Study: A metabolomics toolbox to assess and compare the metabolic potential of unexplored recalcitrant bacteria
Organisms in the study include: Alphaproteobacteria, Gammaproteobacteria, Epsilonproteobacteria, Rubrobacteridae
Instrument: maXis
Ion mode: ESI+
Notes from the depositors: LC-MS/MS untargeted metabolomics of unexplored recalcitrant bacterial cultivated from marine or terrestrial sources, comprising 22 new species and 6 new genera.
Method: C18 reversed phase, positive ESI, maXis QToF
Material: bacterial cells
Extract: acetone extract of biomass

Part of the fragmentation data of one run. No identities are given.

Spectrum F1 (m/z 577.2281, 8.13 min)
**above 50% of base peak** 577.2344
**below 15%** 96.0549 / 139.0847

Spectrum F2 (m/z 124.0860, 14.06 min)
**above 50% of base peak** 124.0872
**below 15%** 80.0489 / 122.0966

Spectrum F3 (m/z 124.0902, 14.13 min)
**above 50% of base peak** 124.0869
**below 15%** 80.0490 / 122.0964

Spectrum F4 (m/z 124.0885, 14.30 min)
**above 50% of base peak** 124.0872
**below 15%** 84.9597 / 122.0977

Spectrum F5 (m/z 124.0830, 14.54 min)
**above 50% of base peak** 122.0969
**15-50%** 83.0602 / 84.9594

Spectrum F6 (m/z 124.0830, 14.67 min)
**above 50% of base peak** 84.9600 / 122.0976

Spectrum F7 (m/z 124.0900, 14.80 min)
**above 50% of base peak** 124.0870
**below 15%** 84.9601 / 122.0969

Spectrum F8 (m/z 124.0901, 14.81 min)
**above 50% of base peak** 124.0868
**below 15%** 83.0608 / 84.9599 / 122.0962

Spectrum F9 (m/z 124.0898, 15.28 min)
**above 50% of base peak** 124.0871
**below 15%** 83.0604 / 84.9600 / 122.0962

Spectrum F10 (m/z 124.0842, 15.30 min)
**above 50% of base peak** 124.0872
**below 15%** 84.9594 / 122.0959

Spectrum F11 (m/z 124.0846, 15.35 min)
**above 50% of base peak** 124.0873
**below 15%** 83.0604 / 84.9597 / 122.0973

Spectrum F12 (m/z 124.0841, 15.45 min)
**above 50% of base peak** 124.0871
**below 15%** 80.0493 / 83.0604 / 122.0966

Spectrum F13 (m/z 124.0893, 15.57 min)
**above 50% of base peak** 124.0871
**below 15%** 83.0600 / 84.9598 / 122.0970

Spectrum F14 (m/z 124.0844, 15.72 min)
**above 50% of base peak** 124.0870
**below 15%** 83.0601 / 122.0965

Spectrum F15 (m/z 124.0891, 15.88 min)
**above 50% of base peak** 124.0871
**below 15%** 83.0606 / 122.0968

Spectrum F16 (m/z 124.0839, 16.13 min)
**above 50% of base peak** 124.0869
**below 15%** 84.9594 / 122.0963

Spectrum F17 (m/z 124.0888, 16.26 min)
**above 50% of base peak** 124.0868
**below 15%** 83.0604 / 122.0967

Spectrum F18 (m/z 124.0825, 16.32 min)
**above 50% of base peak** 122.0961
**15-50%** 80.0496

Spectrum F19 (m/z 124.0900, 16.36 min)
**above 50% of base peak** 124.0869
**below 15%** 83.0601 / 122.0965

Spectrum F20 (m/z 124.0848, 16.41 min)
**above 50% of base peak** 124.0870
**below 15%** 83.0600 / 84.9592 / 122.0961

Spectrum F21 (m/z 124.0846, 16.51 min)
**above 50% of base peak** 124.0871
**below 15%** 83.0605 / 122.0965

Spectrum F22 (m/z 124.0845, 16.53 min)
**above 50% of base peak** 124.0871
**below 15%** 83.0607 / 84.9592 / 122.0965

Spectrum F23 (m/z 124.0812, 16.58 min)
**above 50% of base peak** 122.0965
**15-50%** 83.0604

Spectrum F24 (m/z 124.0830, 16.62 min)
**above 50% of base peak** 124.0869
**below 15%** 83.0606 / 122.0964

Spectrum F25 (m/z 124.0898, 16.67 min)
**above 50% of base peak** 124.0869
**below 15%** 83.0603 / 84.9594 / 122.0967

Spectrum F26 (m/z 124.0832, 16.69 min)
**above 50% of base peak** 124.0870
**below 15%** 83.0599 / 122.0964

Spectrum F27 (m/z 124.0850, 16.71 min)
**above 50% of base peak** 124.0868
**15-50%** 122.0965
**below 15%** 83.0606

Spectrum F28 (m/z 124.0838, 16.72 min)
**above 50% of base peak** 124.0871
**below 15%** 83.0603 / 122.0969

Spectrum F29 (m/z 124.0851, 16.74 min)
**above 50% of base peak** 124.0871
**below 15%** 83.0602 / 122.0966

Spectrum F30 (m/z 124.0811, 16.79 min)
**above 50% of base peak** 83.0602 / 122.0959

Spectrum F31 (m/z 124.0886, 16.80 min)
**above 50% of base peak** 124.0869
**below 15%** 122.0965

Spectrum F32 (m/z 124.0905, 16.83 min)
**above 50% of base peak** 124.0870
**below 15%** 83.0603 / 122.0965

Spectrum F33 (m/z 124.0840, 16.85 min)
**above 50% of base peak** 124.0871
**below 15%** 83.0607 / 84.9598 / 122.0964

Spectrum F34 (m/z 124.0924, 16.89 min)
**above 50% of base peak** 122.0966

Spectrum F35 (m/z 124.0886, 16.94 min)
**above 50% of base peak** 124.0871
**15-50%** 122.0963
**below 15%** 83.0602

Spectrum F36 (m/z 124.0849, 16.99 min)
**above 50% of base peak** 124.0870
**below 15%** 83.0602 / 122.0964

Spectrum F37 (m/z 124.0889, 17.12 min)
**above 50% of base peak** 124.0870
**below 15%** 83.0601 / 122.0968

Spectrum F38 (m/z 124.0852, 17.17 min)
**above 50% of base peak** 124.0870
**below 15%** 83.0604 / 122.0967

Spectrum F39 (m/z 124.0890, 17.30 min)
**above 50% of base peak** 124.0871
**below 15%** 83.0604 / 122.0965

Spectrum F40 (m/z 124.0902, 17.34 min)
**above 50% of base peak** 124.0871
**below 15%** 83.0606 / 122.0968

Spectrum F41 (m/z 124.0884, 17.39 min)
**above 50% of base peak** 124.0872
**below 15%** 80.0490 / 83.0606 / 122.0969

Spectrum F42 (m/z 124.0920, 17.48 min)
**above 50% of base peak** 122.0969
**15-50%** 83.0612

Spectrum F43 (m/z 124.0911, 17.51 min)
**above 50% of base peak** 124.0873
**below 15%** 83.0603 / 122.0966

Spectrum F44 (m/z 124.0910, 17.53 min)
**above 50% of base peak** 124.0873
**below 15%** 83.0607 / 122.0967

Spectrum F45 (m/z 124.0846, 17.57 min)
**above 50% of base peak** 124.0873
**below 15%** 83.0608 / 122.0966

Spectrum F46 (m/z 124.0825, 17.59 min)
**above 50% of base peak** 122.0968
**15-50%** 83.0603 / 106.0655

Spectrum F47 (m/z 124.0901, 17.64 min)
**above 50% of base peak** 124.0873
**15-50%** 122.0967
**below 15%** 83.0607

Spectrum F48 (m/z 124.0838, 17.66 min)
**above 50% of base peak** 124.0874
**below 15%** 83.0607 / 122.0963

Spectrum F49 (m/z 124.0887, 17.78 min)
**above 50% of base peak** 124.0873
**below 15%** 83.0605 / 122.0968

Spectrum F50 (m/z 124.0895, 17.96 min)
**above 50% of base peak** 124.0874
**below 15%** 82.0656 / 83.0608 / 122.0971

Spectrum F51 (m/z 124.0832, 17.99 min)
**above 50% of base peak** 124.0872
**below 15%** 83.0604 / 122.0966

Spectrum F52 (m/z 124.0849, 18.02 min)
**above 50% of base peak** 124.0873
**below 15%** 83.0605 / 122.0968

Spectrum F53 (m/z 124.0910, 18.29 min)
**above 50% of base peak** 124.0873
**below 15%** 83.0603 / 122.0967

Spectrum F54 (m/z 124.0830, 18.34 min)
**above 50% of base peak** 83.0607 / 122.0966

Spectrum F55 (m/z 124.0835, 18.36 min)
**above 50% of base peak** 124.0871
**below 15%** 83.0605 / 122.0968

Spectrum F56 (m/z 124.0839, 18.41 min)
**above 50% of base peak** 124.0871
**below 15%** 82.0657 / 83.0608 / 122.0964

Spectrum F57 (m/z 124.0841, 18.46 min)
**above 50% of base peak** 124.0872
**below 15%** 83.0607 / 122.0968

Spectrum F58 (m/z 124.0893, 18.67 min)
**above 50% of base peak** 124.0874
**below 15%** 82.0653 / 83.0601 / 122.0967

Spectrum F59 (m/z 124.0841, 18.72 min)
**above 50% of base peak** 124.0874
**below 15%** 83.0607 / 122.0965

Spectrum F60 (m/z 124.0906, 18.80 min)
**above 50% of base peak** 124.0872
**below 15%** 83.0606 / 122.0970

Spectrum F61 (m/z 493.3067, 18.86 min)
**above 50% of base peak** 493.3070
**below 15%** 307.2645

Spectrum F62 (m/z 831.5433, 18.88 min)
**above 50% of base peak** 831.5437
**below 15%** 90.9771

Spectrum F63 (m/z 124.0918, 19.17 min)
**above 50% of base peak** 122.0966
**15-50%** 83.0607

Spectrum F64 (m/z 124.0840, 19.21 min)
**above 50% of base peak** 124.0872
**below 15%** 82.0659 / 83.0604 / 122.0965

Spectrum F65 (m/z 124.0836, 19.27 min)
**above 50% of base peak** 124.0872
**below 15%** 83.0603 / 122.0968

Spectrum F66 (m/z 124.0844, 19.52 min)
**above 50% of base peak** 124.0872
**15-50%** 122.0967
**below 15%** 82.0656 / 83.0603

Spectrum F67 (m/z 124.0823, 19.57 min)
**above 50% of base peak** 122.0967
**15-50%** 82.0650 / 83.0601

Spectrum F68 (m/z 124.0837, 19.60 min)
**above 50% of base peak** 124.0871
**below 15%** 82.0651 / 83.0605 / 122.0963

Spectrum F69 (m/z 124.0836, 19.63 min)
**above 50% of base peak** 124.0871
**below 15%** 82.0646 / 83.0603 / 122.0965

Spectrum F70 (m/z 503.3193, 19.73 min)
**above 50% of base peak** 503.3191
**below 15%** 283.2619 / 501.3743

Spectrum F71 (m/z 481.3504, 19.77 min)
**above 50% of base peak** 481.3063 / 481.3504
**15-50%** 481.8080

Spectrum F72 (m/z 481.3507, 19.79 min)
**above 50% of base peak** 481.3502
**15-50%** 481.3059
**below 15%** 481.8087

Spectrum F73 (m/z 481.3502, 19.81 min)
**above 50% of base peak** 481.3499
**below 15%** 481.3058 / 481.8082

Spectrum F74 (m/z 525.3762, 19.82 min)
**above 50% of base peak** 525.3762
**below 15%** 525.3317 / 525.8344

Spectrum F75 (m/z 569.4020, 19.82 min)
**above 50% of base peak** 569.4026
**15-50%** 226.9520
**below 15%** 90.9766 / 158.9648

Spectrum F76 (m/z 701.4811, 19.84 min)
**above 50% of base peak** 701.4802
**below 15%** 90.9765 / 158.9647 / 226.9519 / 294.9387 / 362.9272

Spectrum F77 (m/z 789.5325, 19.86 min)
**above 50% of base peak** 789.5327
**below 15%** 90.9773 / 226.9525 / 507.2759 / 563.5031

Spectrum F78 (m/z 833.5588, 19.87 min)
**above 50% of base peak** 833.5587
**below 15%** 226.9522 / 551.3020 / 623.3251

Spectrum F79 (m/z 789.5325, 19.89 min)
**above 50% of base peak** 789.5324
**below 15%** 90.9768 / 226.9517 / 507.2766 / 579.2985

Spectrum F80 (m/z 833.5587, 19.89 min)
**above 50% of base peak** 833.5588
**below 15%** 226.9519 / 551.3021 / 623.3235

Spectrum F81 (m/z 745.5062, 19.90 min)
**above 50% of base peak** 745.5064
**below 15%** 226.9514 / 535.2715

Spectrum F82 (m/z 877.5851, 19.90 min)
**above 50% of base peak** 877.5842
**below 15%** 226.9520 / 595.3292 / 596.3292 / 667.3533

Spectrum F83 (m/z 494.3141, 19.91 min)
**above 50% of base peak** 494.3137
**below 15%** 89.0601 / 309.2791 / 310.2834

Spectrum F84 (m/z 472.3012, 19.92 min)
**above 50% of base peak** 472.3005
**below 15%** 89.0603 / 200.9529 / 309.2786 / 310.2814

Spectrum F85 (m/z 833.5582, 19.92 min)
**above 50% of base peak** 833.5590
**below 15%** 226.9521 / 551.3051

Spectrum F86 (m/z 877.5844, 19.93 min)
**above 50% of base peak** 877.5854
**below 15%** 90.9766 / 226.9518 / 595.3293 / 667.3505

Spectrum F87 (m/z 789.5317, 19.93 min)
**above 50% of base peak** 789.5330
**below 15%** 226.9514 / 507.2786 / 563.5043

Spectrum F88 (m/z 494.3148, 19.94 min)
**above 50% of base peak** 494.3134
**below 15%** 133.0870 / 309.2791 / 310.2826

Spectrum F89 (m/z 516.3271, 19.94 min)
**above 50% of base peak** 516.3267
**below 15%** 89.0597 / 242.9260 / 309.2795 / 310.2825

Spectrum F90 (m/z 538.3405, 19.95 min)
**above 50% of base peak** 538.3403
**below 15%** 309.2786 / 310.2819 / 472.2998

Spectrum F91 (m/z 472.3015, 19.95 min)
**above 50% of base peak** 472.3006
**below 15%** 309.2797

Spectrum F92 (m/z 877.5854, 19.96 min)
**above 50% of base peak** 877.5854
**below 15%** 226.9520 / 595.3295

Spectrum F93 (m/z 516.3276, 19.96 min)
**above 50% of base peak** 516.3273
**below 15%** 89.0600 / 226.9528 / 242.9246 / 309.2803 / 310.2827

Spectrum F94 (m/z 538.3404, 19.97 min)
**above 50% of base peak** 538.3400
**below 15%** 200.9525 / 226.9531 / 309.2798 / 310.2837

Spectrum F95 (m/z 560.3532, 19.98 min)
**above 50% of base peak** 560.3531
**below 15%** 309.2792

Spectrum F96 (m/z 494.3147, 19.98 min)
**above 50% of base peak** 494.3137
**below 15%** 309.2804 / 310.2824

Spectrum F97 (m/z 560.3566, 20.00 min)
**above 50% of base peak** 560.3533
**below 15%** 309.2802

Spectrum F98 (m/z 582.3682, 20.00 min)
**above 50% of base peak** 582.3664
**below 15%** 226.9518 / 309.2798 / 516.3281

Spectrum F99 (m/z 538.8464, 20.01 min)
**above 50% of base peak** 538.8414
**below 15%** 200.9521 / 309.2782

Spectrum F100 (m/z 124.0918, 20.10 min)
**above 50% of base peak** 122.0969
**15-50%** 83.0606 / 106.0648
**below 15%** 82.0653

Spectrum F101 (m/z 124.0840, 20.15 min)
**above 50% of base peak** 124.0871
**15-50%** 122.0965
**below 15%** 83.0602 / 106.0652

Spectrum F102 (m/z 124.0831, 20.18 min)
**above 50% of base peak** 122.0966
**15-50%** 83.0604
**below 15%** 79.0541

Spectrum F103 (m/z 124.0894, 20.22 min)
**above 50% of base peak** 124.0873
**15-50%** 122.0968
**below 15%** 64.9268 / 82.0651 / 83.0607

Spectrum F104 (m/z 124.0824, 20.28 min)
**above 50% of base peak** 83.0604 / 122.0965
**below 15%** 82.0650

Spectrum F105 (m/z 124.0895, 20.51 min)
**above 50% of base peak** 124.0874
**below 15%** 82.0652 / 83.0605 / 122.0968

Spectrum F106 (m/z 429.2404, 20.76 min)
**above 50% of base peak** 226.9523
**15-50%** 90.9769 / 158.9648
**below 15%** 413.3805

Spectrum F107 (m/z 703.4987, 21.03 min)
**above 50% of base peak** 226.9521 / 703.4974
**15-50%** 90.9773 / 362.9267
**below 15%** 158.9656 / 294.9389 / 430.9144 / 563.5031

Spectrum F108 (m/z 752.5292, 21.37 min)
**above 50% of base peak** 752.5288
**below 15%** 158.9648 / 226.9518 / 576.4955

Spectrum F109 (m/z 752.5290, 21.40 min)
**above 50% of base peak** 752.5275
**below 15%** 90.9772 / 226.9518 / 576.4986

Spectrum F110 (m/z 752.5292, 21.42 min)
**above 50% of base peak** 752.5302
**below 15%** 90.9772 / 226.9521 / 576.4954

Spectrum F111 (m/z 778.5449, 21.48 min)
**above 50% of base peak** 778.5432
**below 15%** 158.9639 / 226.9528 / 602.5101 / 603.5172

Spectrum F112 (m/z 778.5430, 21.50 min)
**above 50% of base peak** 778.5447
**below 15%** 226.9515 / 602.5107 / 603.5182

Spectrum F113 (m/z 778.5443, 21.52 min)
**above 50% of base peak** 778.5456
**below 15%** 90.9771 / 158.9646 / 226.9524 / 602.5129

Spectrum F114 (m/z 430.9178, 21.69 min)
**above 50% of base peak** 90.9770 / 158.9643 / 226.9524
**15-50%** 429.3206
**below 15%** 227.9562

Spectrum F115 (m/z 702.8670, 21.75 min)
**above 50% of base peak** 226.9526
**15-50%** 90.9771 / 362.9268
**below 15%** 158.9650 / 227.9573 / 294.9406 / 430.9158

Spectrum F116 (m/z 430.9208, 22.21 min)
**above 50% of base peak** 90.9773 / 158.9651 / 226.9530
**15-50%** 429.3206
**below 15%** 159.9688 / 227.9559

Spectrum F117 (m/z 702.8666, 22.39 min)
**above 50% of base peak** 226.9524
**15-50%** 90.9769 / 362.9283
**below 15%** 158.9649 / 227.9568 / 294.9408 / 430.9156

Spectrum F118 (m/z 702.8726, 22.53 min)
**above 50% of base peak** 226.9528
**15-50%** 90.9771 / 362.9279
**below 15%** 158.9647 / 227.9564 / 294.9410 / 430.9153
